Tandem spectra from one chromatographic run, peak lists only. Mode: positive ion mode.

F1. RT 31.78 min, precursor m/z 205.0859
strong (>30%): 149.024
medium (5-30%): 57.071 116.053
weak (<5%): 131.880

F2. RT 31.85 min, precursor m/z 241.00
strong (>30%): 212.835 213.993 223.977 232.005
medium (5-30%): 54.008 59.075 84.046

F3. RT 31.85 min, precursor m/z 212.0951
strong (>30%): 212.096
medium (5-30%): 88.076 90.092
weak (<5%): 67.909 111.028

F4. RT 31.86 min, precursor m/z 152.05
strong (>30%): 152.048
medium (5-30%): 58.066 59.074
weak (<5%): 68.088

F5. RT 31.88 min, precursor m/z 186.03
strong (>30%): 88.022 163.019 181.029
medium (5-30%): 78.086 83.086 130.939
weak (<5%): 54.083 78.072

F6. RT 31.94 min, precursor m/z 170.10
strong (>30%): 72.045 89.072 170.097
weak (<5%): 80.006 145.813

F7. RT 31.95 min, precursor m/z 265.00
strong (>30%): 223.977 241.988
medium (5-30%): 256.004
weak (<5%): 82.113 163.177 179.120 228.059

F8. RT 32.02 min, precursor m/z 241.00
strong (>30%): 213.993 232.003
medium (5-30%): 63.085 95.927 180.156 222.168

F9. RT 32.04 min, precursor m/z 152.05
strong (>30%): 59.074 152.048
medium (5-30%): 58.066
weak (<5%): 60.072

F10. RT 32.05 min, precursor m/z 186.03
strong (>30%): 88.022 163.019 181.029
medium (5-30%): 83.087

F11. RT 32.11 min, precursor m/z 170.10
strong (>30%): 72.045 89.072 170.097
medium (5-30%): 83.086 93.058

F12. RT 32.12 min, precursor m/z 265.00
strong (>30%): 223.977 241.988 265.004
medium (5-30%): 256.003 259.926
weak (<5%): 65.982

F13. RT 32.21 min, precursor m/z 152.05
strong (>30%): 59.074 152.048
medium (5-30%): 58.066
weak (<5%): 114.141 122.166 123.134 147.121

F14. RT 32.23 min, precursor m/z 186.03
strong (>30%): 88.022 163.019 181.029
medium (5-30%): 83.086 121.009
weak (<5%): 56.088 65.990 180.063 180.080

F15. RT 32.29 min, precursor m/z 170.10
strong (>30%): 72.045 89.072 170.097
medium (5-30%): 83.087 101.947

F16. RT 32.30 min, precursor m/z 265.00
strong (>30%): 223.977 241.988
medium (5-30%): 256.004
weak (<5%): 159.118

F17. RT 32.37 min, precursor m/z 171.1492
strong (>30%): 72.045 89.072 171.149
medium (5-30%): 83.086

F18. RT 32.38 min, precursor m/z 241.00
strong (>30%): 213.993 214.951 232.004
medium (5-30%): 72.925 164.099

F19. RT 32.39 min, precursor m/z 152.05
strong (>30%): 59.074 152.048
medium (5-30%): 58.066
weak (<5%): 57.012 148.072

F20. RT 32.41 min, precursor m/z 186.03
strong (>30%): 88.022 163.019 181.029
medium (5-30%): 131.887
weak (<5%): 56.041 57.070 111.841 117.063

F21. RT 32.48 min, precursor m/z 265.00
strong (>30%): 223.977 241.988 265.004
medium (5-30%): 157.083 179.182 179.197 256.003
weak (<5%): 55.918 60.911

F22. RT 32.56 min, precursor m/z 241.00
strong (>30%): 241.004
medium (5-30%): 83.979 119.953 213.993 223.013 223.976 232.004

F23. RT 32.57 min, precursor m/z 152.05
strong (>30%): 59.074 152.048
medium (5-30%): 58.066
weak (<5%): 50.081

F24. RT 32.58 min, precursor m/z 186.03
strong (>30%): 88.022 163.018 181.029
medium (5-30%): 83.086 128.954
weak (<5%): 56.085 110.019 127.112

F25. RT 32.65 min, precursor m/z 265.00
strong (>30%): 223.977 241.988 265.004
medium (5-30%): 114.883 177.048 256.004

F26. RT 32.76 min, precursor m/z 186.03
strong (>30%): 88.022 163.019 181.029
medium (5-30%): 128.954 139.019
weak (<5%): 83.086 180.222

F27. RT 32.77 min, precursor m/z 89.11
strong (>30%): 70.066 72.045 72.082
medium (5-30%): 71.069

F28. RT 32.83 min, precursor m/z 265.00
strong (>30%): 223.978 241.987 256.004

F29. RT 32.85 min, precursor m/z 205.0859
strong (>30%): 149.024
medium (5-30%): 57.071 116.053
weak (<5%): 122.030

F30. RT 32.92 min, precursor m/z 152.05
strong (>30%): 152.048
medium (5-30%): 58.066 59.074
weak (<5%): 137.292

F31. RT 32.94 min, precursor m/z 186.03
strong (>30%): 88.022 163.018 181.029
medium (5-30%): 68.019 83.086

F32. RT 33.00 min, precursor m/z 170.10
strong (>30%): 72.045 89.072 170.097
medium (5-30%): 142.873
weak (<5%): 97.991

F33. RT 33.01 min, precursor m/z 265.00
strong (>30%): 223.978 241.988 256.003 265.004
medium (5-30%): 74.886 95.049 179.233

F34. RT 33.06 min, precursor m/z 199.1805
strong (>30%): 74.097 100.076
medium (5-30%): 69.071 111.118 175.987 199.181
weak (<5%): 95.061 116.972 121.999

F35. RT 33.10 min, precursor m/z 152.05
strong (>30%): 59.074 152.048
medium (5-30%): 58.066
weak (<5%): 57.930 82.907 91.948

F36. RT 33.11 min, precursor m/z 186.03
strong (>30%): 88.022 163.019 181.029
medium (5-30%): 83.087 146.968

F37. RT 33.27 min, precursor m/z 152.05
strong (>30%): 59.074 152.048
medium (5-30%): 58.066
weak (<5%): 100.111 108.987

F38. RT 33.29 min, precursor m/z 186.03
strong (>30%): 88.022 163.019 181.029
medium (5-30%): 83.086 130.939 164.022
weak (<5%): 63.021

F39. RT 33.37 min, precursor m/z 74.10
strong (>30%): 74.097
weak (<5%): 67.831

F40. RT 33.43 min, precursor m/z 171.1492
strong (>30%): 72.045 89.072 171.150
medium (5-30%): 83.086
weak (<5%): 55.055

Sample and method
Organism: Nocardioides_sp
Acquired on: Q Exactive
Preparation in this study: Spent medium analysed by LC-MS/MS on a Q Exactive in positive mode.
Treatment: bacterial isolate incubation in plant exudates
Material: spent medium
Strain: URHA0020
Method: Q Exactive, positive mode, LC-MS/MS
Study: Avena isolates exudates uptake
Keywords: Avena, isolates, exudates, uptake
